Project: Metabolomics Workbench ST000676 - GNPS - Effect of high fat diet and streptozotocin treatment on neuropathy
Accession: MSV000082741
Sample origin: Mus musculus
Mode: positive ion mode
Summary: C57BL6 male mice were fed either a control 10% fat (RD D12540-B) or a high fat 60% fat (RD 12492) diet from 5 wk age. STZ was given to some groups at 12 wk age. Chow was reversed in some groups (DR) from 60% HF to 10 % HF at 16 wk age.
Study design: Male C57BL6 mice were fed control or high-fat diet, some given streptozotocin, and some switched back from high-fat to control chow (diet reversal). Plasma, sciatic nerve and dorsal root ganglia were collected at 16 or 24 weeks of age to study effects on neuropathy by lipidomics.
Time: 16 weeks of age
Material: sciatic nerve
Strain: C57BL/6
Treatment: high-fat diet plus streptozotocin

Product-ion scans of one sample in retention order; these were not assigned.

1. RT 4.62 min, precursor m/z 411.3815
67.0563|4%
81.0715|2%
109.1008|41%
127.1112|7%
267.2706|3%
393.3687|14%
394.3742|2%
411.3764|100%

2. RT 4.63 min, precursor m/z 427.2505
164.9847|12%
179.0002|17%
180.9786|2%
194.9968|2%
247.0607|10%
261.0979|2%
329.1422|4%
410.3965|5%
410.4246|2%
427.2502|100%

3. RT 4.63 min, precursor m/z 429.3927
67.0571|4%
109.1011|59%
127.1115|10%
267.2650|6%
383.3292|8%
393.3697|48%
411.3809|100%
412.3827|4%
429.3896|28%

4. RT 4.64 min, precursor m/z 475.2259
147.0208|7%
335.1805|4%
362.1004|4%
363.0990|7%
417.1595|10%
418.1598|31%
419.1638|100%
475.2267|77%

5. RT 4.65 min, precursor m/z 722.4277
101.1089|1%
102.1288|23%
509.1854|2%
565.2433|2%
621.3090|30%
722.4248|100%

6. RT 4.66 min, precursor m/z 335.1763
149.0222|6%
215.1451|6%
223.0526|5%
243.1755|9%
256.9624|11%
271.2086|14%
279.1132|17%
283.1432|8%
318.1941|17%
335.1775|100%

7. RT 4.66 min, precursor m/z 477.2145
215.1416|8%
223.0526|12%
243.1731|4%
271.2053|14%
279.1136|24%
305.0326|13%
335.1765|45%
361.0940|34%
417.1582|100%
477.2141|8%

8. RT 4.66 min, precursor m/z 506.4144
88.1130|39%
377.0747|6%
377.0953|22%
377.1834|6%
433.1492|15%
471.2455|13%
489.2086|16%
489.2285|5%
489.3032|10%
506.4171|100%

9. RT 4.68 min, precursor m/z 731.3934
111.0604|2%
111.0920|47%
184.0748|8%
340.2918|2%
714.5460|2%
731.3871|100%

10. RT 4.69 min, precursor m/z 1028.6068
509.1807|4%
565.2412|9%
621.3084|100%
638.3351|45%
1028.6128|23%

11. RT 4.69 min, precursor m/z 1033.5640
413.2643|34%
643.2879|62%
1033.5647|100%

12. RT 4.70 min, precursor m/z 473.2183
147.0203|8%
165.0301|4%
210.9949|3%
228.9989|4%
305.0360|5%
361.0988|10%
361.1942|8%
417.1579|100%
417.2532|5%
473.2184|60%

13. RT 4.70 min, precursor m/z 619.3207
619.3033|100%
619.3893|28%
619.4312|15%
619.4658|23%
619.4933|18%
619.5244|10%

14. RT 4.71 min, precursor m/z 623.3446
223.0517|12%
224.0548|10%
280.1180|12%
336.1810|12%
454.1267|20%
455.1278|25%
510.1891|54%
511.1913|100%
566.2490|25%
567.2532|82%

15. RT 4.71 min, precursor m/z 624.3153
280.1198|2%
337.1877|2%
455.1249|3%
456.1340|3%
510.1836|2%
511.1885|12%
512.1922|15%
567.2545|5%
568.2527|15%
624.3193|100%

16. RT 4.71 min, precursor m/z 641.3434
511.1902|10%
512.1933|14%
567.2533|6%
568.2551|15%
623.3124|9%
624.3173|100%
641.3429|21%

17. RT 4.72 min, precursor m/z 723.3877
102.1289|29%
103.1323|6%
509.1879|4%
510.1832|6%
566.2512|6%
621.3077|23%
622.3110|100%

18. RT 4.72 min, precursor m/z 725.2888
623.3011|3%
624.3154|9%
643.2905|100%
684.2311|12%
725.2856|61%

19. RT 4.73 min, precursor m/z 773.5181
153.1387|26%
184.0724|20%
191.1431|22%
219.1739|100%
353.2454|17%
371.2591|14%
515.3036|11%
533.3104|12%
621.3002|7%
756.4883|22%

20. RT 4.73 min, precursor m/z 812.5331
184.0725|9%
337.2721|60%
339.2898|10%
361.2757|33%
627.5331|32%
633.5408|8%
750.2455|9%
777.4991|17%
795.5214|25%
812.5394|100%

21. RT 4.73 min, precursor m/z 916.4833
509.1812|6%
565.2485|8%
621.3073|100%
638.3313|50%
916.4883|12%

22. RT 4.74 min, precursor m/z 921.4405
301.1407|18%
643.2891|100%
921.4387|76%

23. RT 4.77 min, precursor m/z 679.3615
59.0635|24%
509.1837|2%
565.2470|2%
621.3073|12%
677.1961|3%
679.3588|100%

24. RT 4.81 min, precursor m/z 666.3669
509.1827|12%
565.2433|10%
621.3076|100%
666.3644|97%

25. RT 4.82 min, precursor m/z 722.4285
102.1286|25%
509.1850|2%
565.2471|2%
621.3074|38%
722.4237|100%

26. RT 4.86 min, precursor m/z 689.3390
69.0460|6%
392.2876|2%
393.2861|2%
504.3060|2%
574.4796|2%
628.3218|4%
629.3243|16%
647.3314|2%
648.3085|1%
689.3455|100%

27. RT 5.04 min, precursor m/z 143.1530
59.0618|10%
60.0462|2%
84.0823|4%
101.1086|10%
102.0914|4%
102.0992|1%
125.1101|1%
143.1537|100%

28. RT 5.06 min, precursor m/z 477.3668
59.0634|35%
271.2060|6%
279.1127|10%
335.1936|6%
361.0992|6%
399.3554|14%
417.1580|41%
460.2936|4%
460.3269|4%
477.3736|100%

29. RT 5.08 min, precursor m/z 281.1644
149.0224|62%
150.0258|81%
151.0285|100%
205.0822|4%
206.0882|8%
207.0910|17%
281.1625|22%

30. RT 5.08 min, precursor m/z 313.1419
91.0542|67%
121.0305|6%
149.0236|100%
205.0851|32%
210.9499|4%
239.0668|8%
271.1301|4%
271.1522|5%
296.1944|4%
296.2320|4%

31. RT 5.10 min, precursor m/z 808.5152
262.2503|2%
337.2742|2%
339.2883|2%
548.5284|2%
623.5020|44%
708.5781|7%
710.5803|19%
726.5942|2%
728.5893|4%
808.5209|100%

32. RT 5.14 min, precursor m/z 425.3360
59.0618|2%
88.1109|2%
165.0874|2%
365.2737|3%
376.3148|5%
407.3625|3%
407.3846|2%
408.3416|2%
408.3964|3%
425.3386|100%

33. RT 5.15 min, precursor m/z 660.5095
184.0726|100%
270.3174|8%
519.4327|13%
643.4023|3%
643.4445|14%

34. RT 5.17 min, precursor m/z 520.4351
88.1127|59%
95.0872|3%
102.1293|9%
130.1571|5%
351.2838|17%
503.2297|3%
503.3120|3%
503.3220|8%
503.3674|9%
520.4302|100%

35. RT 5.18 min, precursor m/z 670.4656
119.0842|14%
135.0813|3%
239.2372|5%
385.2936|23%
501.3547|10%
519.3654|38%
653.4532|100%

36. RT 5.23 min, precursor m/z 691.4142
301.1397|29%
413.2632|100%
548.4700|6%
691.4071|61%

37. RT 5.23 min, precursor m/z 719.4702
184.0717|57%
219.1733|44%
340.2903|14%
441.2950|15%
441.3140|18%
578.5110|13%
604.5322|100%
616.4105|14%
702.4262|24%
702.4613|56%

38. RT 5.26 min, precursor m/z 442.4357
59.0630|90%
88.1132|32%
375.3611|24%
407.3852|16%
424.3865|17%
425.2184|17%
425.3640|17%
425.3873|33%
425.4065|42%
442.4310|100%

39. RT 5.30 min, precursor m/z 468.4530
59.0630|16%
89.0631|7%
133.0863|6%
283.1737|33%
433.4007|11%
451.3500|5%
451.3687|6%
451.4253|6%
451.4643|7%
468.4553|100%

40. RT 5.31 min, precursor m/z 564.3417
203.1425|3%
217.1578|3%
219.1735|43%
260.1629|19%
263.1269|4%
346.1736|35%
413.3225|3%
546.9081|5%
547.4005|5%
564.3408|100%

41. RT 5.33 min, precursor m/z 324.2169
121.0294|2%
149.0226|63%
205.0844|23%
279.0948|4%
279.1582|61%
289.1816|4%
324.2147|100%

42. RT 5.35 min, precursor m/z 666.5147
184.0721|5%
608.4620|100%
621.3413|68%
666.5153|23%

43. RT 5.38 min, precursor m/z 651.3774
159.0788|17%
215.1417|14%
231.0787|11%
251.0981|4%
253.1243|7%
309.1925|3%
539.2504|11%
591.4536|3%
595.3146|83%
651.3753|100%

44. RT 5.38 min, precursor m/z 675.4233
184.0729|12%
657.5331|1%
657.6155|1%
675.4214|100%

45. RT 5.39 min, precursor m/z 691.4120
301.1408|25%
413.2674|91%
691.4023|100%

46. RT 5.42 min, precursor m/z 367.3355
88.1120|100%
89.1158|36%
322.3068|11%
367.3325|31%

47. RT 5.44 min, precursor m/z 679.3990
59.0621|5%
184.0726|100%
185.0755|22%

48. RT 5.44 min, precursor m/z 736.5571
184.0727|14%
595.4680|24%
678.5023|100%

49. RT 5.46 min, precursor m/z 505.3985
59.0623|30%
149.0216|4%
392.2837|1%
505.4035|100%

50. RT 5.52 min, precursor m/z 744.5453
308.2942|10%
339.2898|8%
600.5063|3%
601.5110|21%
603.5427|3%
629.5507|5%
685.4891|3%
726.5320|4%
727.5234|7%
744.5443|100%

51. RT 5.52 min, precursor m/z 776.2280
281.0500|9%
297.0816|4%
341.0200|9%
355.0715|22%
371.1006|27%
429.0889|15%
445.1169|17%
503.1065|10%
741.1909|11%
776.2297|100%

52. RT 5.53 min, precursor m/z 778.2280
184.0726|34%
355.0676|8%
357.0669|7%
371.1008|12%
372.1024|8%
373.0998|11%
431.0842|9%
447.1163|7%
743.2034|9%
778.2288|100%

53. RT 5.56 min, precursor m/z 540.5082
59.0627|12%
59.0713|2%
88.1124|3%
262.1165|3%
482.2770|2%
487.5108|2%
491.4453|4%
505.4769|5%
523.4031|2%
540.5044|100%

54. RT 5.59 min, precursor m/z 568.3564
327.0769|5%
383.1329|5%
383.1508|4%
439.2012|28%
495.2627|24%
551.3231|100%
568.3488|13%

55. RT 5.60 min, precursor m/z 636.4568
119.0872|8%
341.0987|4%
485.3493|2%
485.3711|2%
617.4551|3%
619.4321|67%
619.4647|4%
636.4543|100%

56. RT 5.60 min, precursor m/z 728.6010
184.0725|100%
219.1738|26%
264.2646|21%
339.2882|6%
530.5274|10%
548.5375|40%
566.5464|7%
599.4996|9%
669.4419|6%
710.5870|90%

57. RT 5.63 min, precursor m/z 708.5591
88.1127|45%
184.0730|100%
185.0744|17%
185.0889|6%
186.0835|6%
187.0802|6%
429.2372|10%
511.4890|5%
579.5215|6%
691.5574|6%

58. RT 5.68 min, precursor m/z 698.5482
262.2525|27%
500.4818|10%
518.4916|38%
536.5001|7%
680.5422|100%
698.5448|76%

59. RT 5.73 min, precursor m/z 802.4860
219.1741|100%
220.1775|46%
619.4667|5%
729.4631|4%
743.4611|6%
785.5248|31%

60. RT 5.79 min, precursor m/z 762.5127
577.5168|100%
621.4858|38%
704.5204|3%
762.5193|87%

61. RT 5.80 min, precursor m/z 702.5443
184.0724|18%
185.0747|2%
280.2618|9%
282.2788|15%
308.2948|28%
419.2548|2%
575.5006|1%
576.5058|13%
684.5642|2%
702.5492|100%

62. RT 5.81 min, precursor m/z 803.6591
184.0734|19%
219.1736|32%
220.1774|29%
221.1807|6%
413.2651|38%
620.4681|14%
688.6293|2%
744.4655|17%
786.5337|13%
803.6536|100%

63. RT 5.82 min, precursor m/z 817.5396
184.0734|42%
219.1732|61%
628.5378|21%
637.5919|13%
688.3883|21%
730.5359|35%
744.4639|13%
759.5649|61%
799.6475|39%
817.5487|100%

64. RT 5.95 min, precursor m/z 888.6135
184.0726|9%
628.5397|11%
703.5634|26%
790.6487|3%
830.5662|100%

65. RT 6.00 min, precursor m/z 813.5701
341.3047|11%
342.3081|9%
627.5326|25%
628.5350|100%

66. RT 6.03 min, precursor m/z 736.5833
164.0083|2%
184.0723|16%
551.4922|1%
551.5149|1%
573.4876|3%
577.5229|1%
595.4682|8%
595.5378|1%
693.4474|5%
736.5773|100%

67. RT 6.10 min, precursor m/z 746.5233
184.0734|7%
310.2735|3%
339.2883|20%
361.2740|2%
362.2430|4%
385.2729|12%
561.5226|2%
605.4924|5%
687.4166|2%
746.5303|100%

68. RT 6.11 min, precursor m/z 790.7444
184.0731|17%
369.3512|16%
404.3882|8%
603.5294|13%
604.5355|19%
605.5404|100%
649.5121|20%
707.5432|3%
732.5488|21%

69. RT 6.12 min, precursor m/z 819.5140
184.0725|90%
185.0777|13%
311.2568|9%
603.5344|90%
630.5530|38%
634.5878|38%
706.5319|18%
732.5314|28%
732.5601|16%
761.5948|100%

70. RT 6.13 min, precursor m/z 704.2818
184.0730|100%
185.0759|12%
686.5640|4%

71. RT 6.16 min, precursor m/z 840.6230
184.0730|10%
654.5500|6%
655.5596|58%
699.5276|5%
760.6278|3%
782.5640|100%

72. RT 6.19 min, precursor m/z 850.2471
281.0504|6%
341.0159|7%
355.0693|26%
371.0993|23%
429.0869|10%
445.1203|15%
665.5441|10%
732.5515|9%
815.2115|13%
850.2457|100%

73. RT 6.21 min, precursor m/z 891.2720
613.5532|38%
614.5547|77%
705.5780|37%
706.5831|100%
832.5840|4%
833.5764|6%
873.5830|10%
874.5882|38%
891.2703|24%

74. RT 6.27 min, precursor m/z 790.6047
184.0730|16%
603.5318|4%
604.5337|6%
605.5414|35%
649.5179|26%
732.5517|100%

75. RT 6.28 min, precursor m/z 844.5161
184.0747|6%
337.2721|1%
659.5927|6%
661.4561|2%
703.5485|1%
764.6451|7%
785.4478|15%
826.6807|2%
826.7034|1%
844.5205|100%

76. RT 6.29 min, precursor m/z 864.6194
184.0728|9%
679.5641|25%
806.5678|100%

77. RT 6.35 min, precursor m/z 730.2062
184.0726|100%
185.0787|6%
263.2626|5%
308.2918|32%
310.3038|7%
588.5092|9%
711.5465|7%
711.5795|12%
712.5694|5%
712.5950|6%

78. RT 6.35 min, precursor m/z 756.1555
184.0739|100%
337.2780|6%
572.4675|11%
572.4865|16%
696.4311|20%
696.4695|16%
696.4800|10%
697.4651|19%
733.5652|9%
754.5216|17%

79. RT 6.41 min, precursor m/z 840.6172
184.0729|3%
655.5634|100%
699.5322|63%
782.5674|31%

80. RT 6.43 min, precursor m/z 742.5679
184.0726|4%
313.2711|4%
314.2752|4%
599.5008|8%
600.5039|13%
601.5101|100%

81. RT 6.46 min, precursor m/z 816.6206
184.0728|11%
631.5635|100%
675.5330|23%
758.5662|94%

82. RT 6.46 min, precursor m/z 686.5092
297.2437|3%
299.2590|11%
311.2553|16%
376.2616|9%
388.2640|9%
390.2761|3%
391.2860|7%
523.4637|4%
545.4946|11%
686.5060|100%

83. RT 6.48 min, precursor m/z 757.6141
184.0722|22%
185.0770|1%
559.5269|3%
577.5360|3%
603.5316|4%
739.5848|9%
757.6153|100%

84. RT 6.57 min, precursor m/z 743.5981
601.5167|20%
602.5193|100%

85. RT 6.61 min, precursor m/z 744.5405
252.2680|5%
264.2682|21%
534.5239|10%
546.5226|47%
548.5383|7%
564.5336|59%
582.5435|7%
602.5214|8%
603.5238|41%
726.5845|100%

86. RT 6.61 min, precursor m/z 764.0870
184.0717|100%
565.5403|23%
601.5365|19%
623.4890|50%
623.5248|35%
721.4470|20%
728.5911|50%
729.5986|29%
746.5649|50%
746.6089|34%

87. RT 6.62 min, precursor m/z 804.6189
184.0732|12%
605.5460|24%
619.5562|8%
746.5641|100%

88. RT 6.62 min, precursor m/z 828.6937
264.2643|15%
280.2612|14%
630.6041|13%
643.5732|14%
648.6230|92%
666.6415|19%
741.4731|32%
810.6054|20%
810.6656|100%
810.7031|29%

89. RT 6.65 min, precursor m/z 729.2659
184.0720|31%
264.2654|64%
265.2661|37%
548.5276|70%
549.5336|60%
566.5589|38%
567.5444|42%
710.5934|42%
711.5895|100%
711.6237|28%

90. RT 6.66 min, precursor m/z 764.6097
164.0059|1%
184.0722|13%
579.5271|6%
601.5110|1%
623.4991|27%
705.4808|1%
706.5369|5%
721.4847|3%
729.5921|2%
764.6071|100%

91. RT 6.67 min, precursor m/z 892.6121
184.0718|4%
264.2682|3%
632.6214|6%
707.5870|68%
792.6681|12%
794.6746|36%
810.6646|4%
812.6872|12%
834.5973|43%
892.6046|100%

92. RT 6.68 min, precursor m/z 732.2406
124.9998|4%
184.0731|100%
185.0759|10%

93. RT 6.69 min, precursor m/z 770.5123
184.0728|7%
262.2525|7%
264.2697|6%
560.5378|5%
572.5321|32%
590.5480|41%
608.5609|12%
629.5389|25%
727.4651|6%
752.5994|100%

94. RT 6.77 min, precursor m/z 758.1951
125.0000|3%
184.0720|100%
185.0733|6%

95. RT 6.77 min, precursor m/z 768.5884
184.0719|17%
627.5324|28%
760.5821|8%
768.5819|100%

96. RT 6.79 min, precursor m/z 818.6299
184.0720|17%
677.5470|14%
760.5798|100%

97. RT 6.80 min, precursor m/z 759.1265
124.9990|4%
184.0728|100%
185.0749|9%
605.5435|3%
734.5612|4%
735.5666|6%
740.6072|5%
756.5500|6%
757.5692|3%

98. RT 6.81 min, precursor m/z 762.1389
86.0974|3%
124.9998|7%
184.0724|100%
185.0754|30%
186.0769|4%
759.1541|3%

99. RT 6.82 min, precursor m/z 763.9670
124.9992|4%
184.0727|100%
185.0757|44%
186.0770|34%
187.0798|5%
761.1548|5%

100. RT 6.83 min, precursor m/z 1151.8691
184.0717|7%
599.4965|4%
723.4907|8%
724.5006|4%
760.5800|76%
761.5833|45%
782.5648|100%
783.5624|48%
1151.8538|49%
